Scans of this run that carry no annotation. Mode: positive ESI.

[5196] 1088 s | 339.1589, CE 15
72.034 : 320, 82.879 : 333, 128.888 : 359, 129.907 : 397, 169.966 : 359, 172.076 : 243, 178.150 : 243, 195.158 : 474, 217.210 : 243, 218.901 : 256, 235.274 : 295, 236.983 : 295, 239.808 : 359, 250.007 : 243, 252.793 : 295, 257.790 : 384, 276.026 : 397, 282.090 : 999, 288.214 : 243, 293.169 : 243, 295.066 : 282, 314.940 : 512, 321.751 : 307, 321.978 : 295, 322.224 : 423, 323.226 : 269, 331.845 : 320, 332.792 : 320

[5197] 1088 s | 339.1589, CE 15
56.950 : 158, 65.960 : 114, 66.044 : 110, 135.062 : 227, 177.087 : 106, 181.053 : 166, 195.065 : 121, 240.238 : 242, 243.798 : 999, 255.061 : 265, 272.286 : 174, 304.206 : 114, 307.228 : 220, 324.979 : 166

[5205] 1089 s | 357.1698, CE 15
58.020 : 232, 84.976 : 232, 103.930 : 187, 108.084 : 230, 119.999 : 196, 131.973 : 205, 139.131 : 221, 140.955 : 713, 146.883 : 240, 179.029 : 367, 179.034 : 999, 180.032 : 214, 190.232 : 240, 193.050 : 408, 193.057 : 251, 195.028 : 918, 197.042 : 187, 211.206 : 232, 219.066 : 205, 228.029 : 258, 238.081 : 205, 248.743 : 570, 248.823 : 205, 268.292 : 214, 312.695 : 365, 324.300 : 196, 330.984 : 579, 354.384 : 267

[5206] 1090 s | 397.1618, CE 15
103.866 : 26, 118.959 : 31, 118.998 : 47, 119.997 : 26, 120.994 : 28, 125.905 : 34, 134.101 : 28, 136.889 : 32, 137.009 : 37, 163.060 : 34, 171.938 : 49, 179.034 : 160, 193.051 : 54, 195.022 : 28, 195.030 : 67, 196.028 : 114, 198.045 : 38, 219.153 : 28, 237.080 : 52, 237.230 : 50, 239.070 : 28, 245.996 : 34, 255.066 : 85, 299.888 : 39, 356.155 : 41, 360.111 : 53, 393.951 : 45, 397.161 : 999

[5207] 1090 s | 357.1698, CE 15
76.025 : 168, 118.997 : 536, 137.042 : 389, 178.988 : 200, 179.035 : 999, 180.030 : 337, 193.160 : 294, 195.033 : 157, 195.064 : 199, 211.788 : 210, 221.083 : 694, 224.061 : 347, 243.763 : 536, 255.067 : 431, 255.868 : 158, 275.863 : 158, 305.141 : 168

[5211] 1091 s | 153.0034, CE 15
57.934 : 473, 96.003 : 421, 102.008 : 861, 133.825 : 394, 137.009 : 868, 137.044 : 999, 138.104 : 920, 142.167 : 526, 148.026 : 394, 148.176 : 473

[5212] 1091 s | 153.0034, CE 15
70.882 : 999, 96.883 : 980, 119.998 : 288, 141.086 : 365

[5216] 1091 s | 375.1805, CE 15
75.026 : 112, 91.054 : 81, 118.998 : 329, 119.085 : 122, 119.996 : 72, 120.000 : 60, 120.995 : 77, 121.014 : 161, 135.062 : 45, 137.008 : 221, 179.034 : 999, 180.036 : 278, 181.036 : 45, 195.030 : 555, 196.032 : 62, 197.028 : 69, 197.041 : 109, 197.046 : 117, 198.047 : 44, 199.045 : 87, 213.039 : 89, 219.064 : 164, 220.063 : 47, 235.064 : 54, 237.076 : 235, 239.090 : 95, 255.066 : 98, 256.062 : 48

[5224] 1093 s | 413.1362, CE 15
118.998 : 187, 125.057 : 172, 148.105 : 288, 155.066 : 151, 160.103 : 126, 173.786 : 182, 188.982 : 252, 197.048 : 126, 200.036 : 151, 228.848 : 146, 237.289 : 338, 248.212 : 156, 251.252 : 131, 257.920 : 156, 267.001 : 161, 268.271 : 172, 288.204 : 999, 299.157 : 328, 318.660 : 111, 347.354 : 116, 352.350 : 232, 355.351 : 111, 367.008 : 146, 376.148 : 257, 387.972 : 111, 403.449 : 146, 404.402 : 131, 408.027 : 141

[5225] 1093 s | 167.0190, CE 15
88.958 : 261, 91.053 : 271, 116.980 : 380, 118.997 : 315, 134.992 : 509, 135.158 : 247, 143.917 : 999

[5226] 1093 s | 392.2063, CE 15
75.026 : 105, 118.998 : 384, 119.086 : 176, 119.997 : 78, 121.014 : 186, 122.012 : 62, 137.008 : 175, 179.034 : 999, 180.035 : 179, 181.031 : 64, 195.030 : 774, 196.031 : 172, 197.029 : 43, 197.044 : 243, 198.047 : 88, 199.042 : 42, 213.040 : 72, 219.067 : 115, 220.068 : 45, 221.082 : 263, 237.077 : 376, 238.079 : 64, 239.091 : 259, 255.066 : 94, 297.110 : 71, 339.161 : 218, 340.159 : 49, 357.170 : 201

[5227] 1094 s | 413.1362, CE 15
58.446 : 54, 85.246 : 86, 123.056 : 65, 213.434 : 137, 217.511 : 251, 282.191 : 999, 293.038 : 83, 347.442 : 367

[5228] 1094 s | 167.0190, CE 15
73.049 : 999, 112.941 : 424, 120.996 : 696, 134.991 : 477, 134.995 : 825, 153.003 : 575, 155.906 : 696

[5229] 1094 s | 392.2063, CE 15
75.025 : 75, 91.054 : 42, 104.983 : 42, 118.998 : 256, 119.087 : 90, 119.999 : 40, 121.013 : 141, 137.008 : 172, 179.034 : 999, 180.037 : 191, 181.028 : 61, 193.048 : 32, 195.029 : 562, 196.031 : 93, 197.028 : 67, 197.045 : 337, 198.047 : 47, 219.066 : 87, 221.081 : 111, 222.085 : 31, 235.058 : 33, 237.077 : 252, 239.092 : 185, 255.065 : 139, 273.074 : 35, 336.267 : 42, 339.160 : 86, 357.168 : 141

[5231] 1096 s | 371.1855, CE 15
75.026 : 102, 91.056 : 45, 118.998 : 410, 119.086 : 160, 121.013 : 132, 135.062 : 65, 137.008 : 99, 179.035 : 999, 193.046 : 38, 195.029 : 717, 197.046 : 238, 213.038 : 68, 219.064 : 60, 221.080 : 51, 221.086 : 49, 237.077 : 151, 239.093 : 43, 249.074 : 52, 255.067 : 97, 267.943 : 54, 295.096 : 53, 322.785 : 45, 339.160 : 74, 357.167 : 36

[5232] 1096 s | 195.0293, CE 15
116.980 : 211, 117.981 : 197, 134.992 : 999, 134.999 : 308, 135.996 : 250, 136.062 : 362, 137.008 : 99, 149.107 : 217, 153.005 : 125, 167.865 : 99, 171.016 : 158, 179.028 : 193, 179.036 : 279, 181.010 : 165, 191.917 : 211

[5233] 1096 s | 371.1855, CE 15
75.026 : 54, 91.053 : 45, 118.998 : 343, 119.086 : 158, 119.096 : 50, 121.013 : 259, 134.991 : 35, 137.009 : 180, 176.016 : 46, 179.034 : 999, 193.048 : 42, 195.030 : 538, 197.045 : 309, 198.044 : 45, 201.181 : 35, 209.045 : 45, 213.040 : 52, 216.074 : 43, 219.066 : 94, 221.081 : 139, 235.064 : 36, 237.076 : 301, 239.092 : 75, 255.065 : 190, 255.140 : 37, 297.115 : 44, 339.155 : 59, 357.170 : 55

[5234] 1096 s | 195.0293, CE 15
75.108 : 122, 88.952 : 109, 91.021 : 114, 107.048 : 185, 109.078 : 95, 120.977 : 171, 134.993 : 999, 135.044 : 90, 135.063 : 81, 136.976 : 71, 136.987 : 217, 136.991 : 51, 137.991 : 157, 151.022 : 419, 153.003 : 257, 156.001 : 95, 165.070 : 133, 174.010 : 76, 179.036 : 347, 180.035 : 105, 190.042 : 109, 195.033 : 128

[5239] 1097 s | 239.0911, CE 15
53.928 : 964, 74.984 : 603, 82.997 : 379, 111.026 : 396, 111.088 : 620, 122.076 : 276, 136.014 : 293, 138.878 : 413, 152.875 : 293, 166.018 : 344, 170.003 : 310, 170.970 : 258, 172.876 : 551, 173.169 : 448, 192.978 : 379, 194.044 : 896, 195.027 : 982, 200.875 : 379, 202.767 : 999, 215.211 : 258, 218.274 : 327, 225.005 : 344, 231.805 : 276, 232.289 : 276

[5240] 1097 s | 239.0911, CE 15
95.087 : 874, 122.159 : 999, 136.991 : 624, 160.904 : 749, 161.023 : 593, 179.034 : 718, 180.036 : 500, 191.885 : 531, 197.031 : 687, 197.044 : 531, 197.139 : 624

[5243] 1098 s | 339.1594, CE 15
57.020 : 221, 64.977 : 221, 98.014 : 209, 111.857 : 314, 111.978 : 221, 119.070 : 221, 141.819 : 325, 155.201 : 302, 194.063 : 267, 210.796 : 243, 228.087 : 290, 233.871 : 256, 240.234 : 569, 242.182 : 221, 246.811 : 476, 247.838 : 337, 247.965 : 279, 259.077 : 465, 264.267 : 813, 283.310 : 302, 298.970 : 302, 302.968 : 256, 304.209 : 476, 314.385 : 999, 315.300 : 256, 316.266 : 256, 335.782 : 302, 336.247 : 209

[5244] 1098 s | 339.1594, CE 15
85.992 : 357, 91.056 : 877, 105.999 : 707, 189.057 : 634, 196.065 : 828, 226.125 : 341, 259.281 : 366, 311.241 : 560, 322.278 : 999, 334.790 : 366

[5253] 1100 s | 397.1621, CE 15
104.982 : 67, 112.044 : 34, 112.946 : 65, 118.998 : 159, 121.111 : 56, 137.006 : 83, 161.079 : 152, 179.023 : 51, 179.034 : 337, 180.041 : 84, 181.030 : 63, 195.030 : 257, 197.045 : 119, 219.067 : 259, 224.092 : 42, 228.097 : 67, 237.081 : 47, 255.069 : 56, 276.093 : 87, 328.131 : 56, 332.163 : 42, 341.223 : 141, 355.679 : 74, 372.190 : 47, 385.737 : 38, 387.026 : 243, 395.340 : 63, 397.162 : 999

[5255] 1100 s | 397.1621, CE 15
104.985 : 33, 118.997 : 58, 119.087 : 63, 121.013 : 94, 131.068 : 26, 131.101 : 33, 135.061 : 34, 151.028 : 47, 153.005 : 27, 179.033 : 513, 180.038 : 27, 181.032 : 47, 195.029 : 273, 196.027 : 32, 214.043 : 27, 217.042 : 26, 219.065 : 48, 221.073 : 41, 241.090 : 30, 256.074 : 44, 263.091 : 34, 297.115 : 28, 301.697 : 26, 335.109 : 47, 340.155 : 44, 359.765 : 50, 364.919 : 26, 397.163 : 999

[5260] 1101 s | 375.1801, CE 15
75.027 : 82, 91.055 : 67, 118.998 : 373, 119.085 : 82, 119.998 : 38, 121.014 : 166, 135.062 : 43, 137.009 : 166, 159.063 : 38, 179.034 : 999, 180.036 : 262, 181.030 : 94, 195.029 : 919, 196.028 : 37, 197.045 : 271, 199.040 : 41, 213.039 : 51, 219.065 : 94, 221.082 : 94, 235.058 : 40, 237.072 : 137, 237.077 : 191, 238.077 : 34, 239.094 : 55, 255.067 : 202, 256.068 : 58, 339.160 : 93, 357.172 : 66

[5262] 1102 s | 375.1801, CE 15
75.026 : 57, 91.054 : 90, 118.998 : 357, 119.086 : 83, 119.998 : 41, 121.014 : 136, 135.062 : 46, 137.008 : 143, 179.034 : 999, 180.035 : 267, 181.032 : 94, 193.048 : 34, 195.029 : 436, 196.030 : 108, 197.028 : 64, 197.045 : 249, 219.064 : 91, 221.076 : 35, 221.083 : 104, 237.075 : 215, 238.076 : 30, 255.064 : 139, 256.074 : 44, 339.158 : 94

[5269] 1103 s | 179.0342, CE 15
54.984 : 188, 65.884 : 168, 66.960 : 191, 75.026 : 300, 77.923 : 539, 78.057 : 415, 80.917 : 236, 106.065 : 268, 112.062 : 483, 118.997 : 584, 119.998 : 323, 120.995 : 382, 122.156 : 258, 124.096 : 157, 126.835 : 247, 128.157 : 236, 133.957 : 382, 137.007 : 999, 137.040 : 337, 139.022 : 326, 144.833 : 337, 147.089 : 301, 148.834 : 225

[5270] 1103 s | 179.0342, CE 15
75.028 : 547, 80.075 : 357, 80.935 : 595, 98.973 : 714, 105.018 : 380, 118.998 : 404, 121.014 : 428, 121.046 : 571, 124.919 : 686, 135.026 : 547, 137.010 : 452, 161.074 : 999, 167.163 : 714

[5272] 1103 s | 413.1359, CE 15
66.890 : 575, 71.972 : 849, 116.965 : 500, 134.154 : 774, 139.131 : 475, 178.996 : 699, 179.034 : 624, 180.038 : 699, 184.049 : 624, 193.934 : 999, 202.095 : 524, 205.148 : 849, 213.870 : 924, 231.212 : 575, 248.745 : 475, 274.774 : 749, 296.702 : 724, 321.747 : 649, 337.998 : 774, 339.890 : 649, 342.136 : 575, 349.819 : 599, 354.132 : 774, 357.217 : 524, 391.154 : 599, 391.653 : 500, 392.817 : 674, 403.886 : 524

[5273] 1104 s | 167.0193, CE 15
51.966 : 420, 65.975 : 179, 133.016 : 143, 134.986 : 262, 134.994 : 999, 135.993 : 151, 153.002 : 277

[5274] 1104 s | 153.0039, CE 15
64.842 : 375, 76.030 : 999

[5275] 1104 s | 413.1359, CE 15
135.015 : 913, 175.953 : 400, 193.051 : 828, 195.911 : 856, 218.143 : 400, 219.029 : 400, 220.836 : 428, 235.049 : 571, 237.076 : 400, 250.845 : 485, 284.209 : 799, 291.072 : 400, 314.003 : 428, 331.389 : 828, 374.917 : 999, 413.138 : 457

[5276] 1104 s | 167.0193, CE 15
116.979 : 999, 120.002 : 783, 134.992 : 999, 137.007 : 459

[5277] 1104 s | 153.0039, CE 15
71.248 : 999, 104.359 : 879, 113.898 : 597, 137.044 : 639

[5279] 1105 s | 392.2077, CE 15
75.026 : 51, 118.998 : 340, 119.085 : 204, 119.999 : 54, 121.014 : 188, 134.992 : 51, 137.008 : 116, 179.034 : 999, 180.035 : 300, 181.031 : 96, 193.048 : 50, 195.029 : 545, 196.030 : 86, 197.026 : 46, 197.045 : 276, 198.045 : 84, 219.065 : 91, 221.080 : 93, 221.085 : 100, 237.077 : 347, 238.076 : 59, 239.091 : 200, 255.066 : 91, 257.061 : 47, 297.113 : 48, 339.159 : 111, 357.170 : 179, 358.170 : 55

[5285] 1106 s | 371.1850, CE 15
75.027 : 58, 118.998 : 251, 121.014 : 156, 137.007 : 137, 178.935 : 31, 179.034 : 999, 180.033 : 90, 195.030 : 641, 197.045 : 264, 213.039 : 35, 219.065 : 78, 221.081 : 135, 235.062 : 41, 237.076 : 292, 239.090 : 42, 255.063 : 67

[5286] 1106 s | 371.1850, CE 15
91.054 : 49, 118.998 : 279, 119.086 : 135, 121.013 : 162, 135.062 : 37, 137.008 : 64, 151.057 : 34, 179.035 : 999, 193.050 : 54, 195.030 : 513, 197.044 : 272, 213.037 : 42, 219.066 : 98, 221.076 : 32, 221.081 : 145, 237.076 : 286, 255.064 : 181

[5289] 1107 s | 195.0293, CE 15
64.009 : 102, 73.913 : 102, 76.974 : 117, 88.953 : 102, 95.089 : 102, 100.134 : 109, 105.017 : 241, 106.963 : 168, 110.035 : 131, 114.029 : 139, 117.983 : 379, 118.998 : 262, 129.934 : 182, 134.994 : 999, 135.990 : 109, 136.992 : 204, 139.138 : 255, 139.984 : 117, 145.933 : 152, 147.038 : 109, 153.002 : 663, 154.003 : 561, 154.983 : 146, 169.077 : 117, 177.840 : 109, 179.034 : 343, 180.035 : 201, 182.879 : 387

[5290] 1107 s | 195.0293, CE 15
52.993 : 165, 104.983 : 157, 106.979 : 146, 116.982 : 97, 117.158 : 146, 117.981 : 97, 118.997 : 146, 121.014 : 166, 122.994 : 264, 128.062 : 139, 134.995 : 999, 135.992 : 104, 137.007 : 125, 137.991 : 160, 153.004 : 478, 154.981 : 111, 179.032 : 506, 180.029 : 173, 181.042 : 166, 195.026 : 111

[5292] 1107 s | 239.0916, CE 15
53.069 : 268, 74.919 : 371, 79.958 : 514, 83.937 : 271, 84.102 : 685, 85.878 : 328, 98.008 : 485, 103.892 : 385, 118.066 : 271, 128.918 : 299, 143.127 : 999, 144.116 : 268, 175.078 : 285, 177.990 : 400, 178.964 : 842, 179.020 : 385, 180.035 : 285, 181.013 : 371, 191.177 : 271, 192.981 : 442, 194.775 : 328, 194.957 : 471, 197.045 : 271, 199.063 : 328, 215.032 : 328, 215.050 : 614, 226.972 : 285, 234.833 : 414

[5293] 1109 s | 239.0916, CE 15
91.052 : 323, 108.033 : 999, 118.994 : 292, 124.830 : 230, 130.074 : 230, 163.056 : 226, 178.070 : 476, 178.963 : 584, 179.035 : 522, 180.944 : 246, 190.998 : 215, 193.015 : 522, 193.134 : 630, 197.027 : 584, 207.029 : 384, 210.989 : 230, 213.968 : 353, 220.132 : 338

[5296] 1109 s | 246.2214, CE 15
79.056 : 198, 91.056 : 179, 95.085 : 132, 117.073 : 434, 118.074 : 198, 120.090 : 132, 133.101 : 141, 134.098 : 150, 135.064 : 132, 135.118 : 273, 136.114 : 999, 136.877 : 132, 141.049 : 198, 159.118 : 141, 176.061 : 254, 176.142 : 245, 179.034 : 434, 188.142 : 415, 195.959 : 217, 196.954 : 198, 202.160 : 763, 209.040 : 189, 219.195 : 141, 221.041 : 141, 246.223 : 586

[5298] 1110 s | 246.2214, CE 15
95.071 : 174, 107.066 : 163, 107.087 : 224, 131.086 : 261, 132.057 : 380, 133.100 : 206, 135.103 : 217, 136.111 : 999, 143.084 : 367, 161.113 : 489, 178.811 : 402, 179.034 : 217, 181.960 : 456, 185.134 : 348, 190.156 : 228, 196.955 : 337, 201.168 : 185, 209.975 : 250, 246.222 : 565

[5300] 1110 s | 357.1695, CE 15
69.956 : 170, 80.926 : 170, 89.022 : 205, 91.052 : 184, 96.017 : 170, 118.998 : 418, 120.081 : 177, 138.991 : 177, 169.188 : 191, 179.034 : 714, 180.033 : 249, 180.040 : 999, 182.032 : 177, 196.033 : 269, 200.047 : 255, 212.158 : 269, 216.071 : 184, 231.016 : 248, 250.282 : 184, 256.169 : 460, 268.299 : 368, 269.041 : 212, 283.262 : 184, 284.980 : 290, 306.952 : 198, 309.116 : 276, 316.105 : 297, 318.930 : 191

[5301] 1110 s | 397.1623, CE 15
72.015 : 53, 118.999 : 211, 121.014 : 145, 134.993 : 52, 146.107 : 63, 165.069 : 53, 179.035 : 609, 181.028 : 63, 181.040 : 156, 182.030 : 53, 193.047 : 98, 195.026 : 387, 195.060 : 103, 197.044 : 58, 205.822 : 79, 213.042 : 63, 219.062 : 185, 224.078 : 53, 237.074 : 148, 239.075 : 50, 248.753 : 61, 249.033 : 50, 255.063 : 124, 256.070 : 69, 287.285 : 71, 301.907 : 69, 315.027 : 63, 397.165 : 999

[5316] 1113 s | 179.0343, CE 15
52.046 : 307, 66.017 : 144, 72.958 : 183, 75.025 : 395, 75.028 : 162, 87.090 : 423, 95.896 : 135, 96.862 : 135, 97.940 : 144, 105.020 : 317, 111.915 : 144, 114.106 : 298, 117.104 : 144, 118.938 : 154, 118.998 : 999, 122.892 : 202, 125.890 : 250, 127.052 : 288, 134.131 : 135, 134.992 : 355, 136.989 : 307, 139.004 : 279, 163.794 : 375, 164.094 : 154, 170.195 : 202

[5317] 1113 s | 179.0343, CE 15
65.650 : 679, 89.015 : 333, 120.513 : 564, 137.007 : 357, 147.094 : 427, 165.587 : 999

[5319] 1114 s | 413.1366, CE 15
89.030 : 526, 134.991 : 390, 140.983 : 500, 148.149 : 419, 160.879 : 391, 166.093 : 405, 167.948 : 770, 174.211 : 391, 191.890 : 621, 195.032 : 297, 226.140 : 297, 234.152 : 999, 254.006 : 364, 281.965 : 405, 293.034 : 661, 294.675 : 324, 339.195 : 351, 339.839 : 580, 348.385 : 297, 351.102 : 297, 363.040 : 419, 388.892 : 297, 390.121 : 297, 392.255 : 297, 394.102 : 364, 400.403 : 459, 401.033 : 310, 413.137 : 350

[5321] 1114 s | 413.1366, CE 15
102.094 : 535, 168.170 : 500, 179.033 : 535, 272.775 : 553, 319.281 : 446, 369.133 : 339, 385.133 : 268, 395.121 : 375, 413.139 : 999

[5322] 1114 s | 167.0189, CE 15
73.013 : 322, 75.922 : 390, 102.969 : 440, 104.949 : 356, 104.983 : 508, 110.004 : 322, 116.983 : 797, 118.997 : 999, 120.996 : 982, 121.012 : 356, 134.993 : 797, 137.007 : 390

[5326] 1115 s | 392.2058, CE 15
75.027 : 34, 91.055 : 63, 118.998 : 345, 119.085 : 143, 121.014 : 164, 137.008 : 95, 137.041 : 38, 179.034 : 999, 180.035 : 140, 181.033 : 90, 195.029 : 497, 196.031 : 69, 197.045 : 231, 198.046 : 70, 213.040 : 62, 219.065 : 107, 220.065 : 35, 221.080 : 93, 222.083 : 30, 237.072 : 75, 237.077 : 141, 239.091 : 161, 255.065 : 156, 297.110 : 34, 339.159 : 83, 340.162 : 55, 357.171 : 119, 358.173 : 35

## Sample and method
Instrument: Waters SYNAPT G2-S
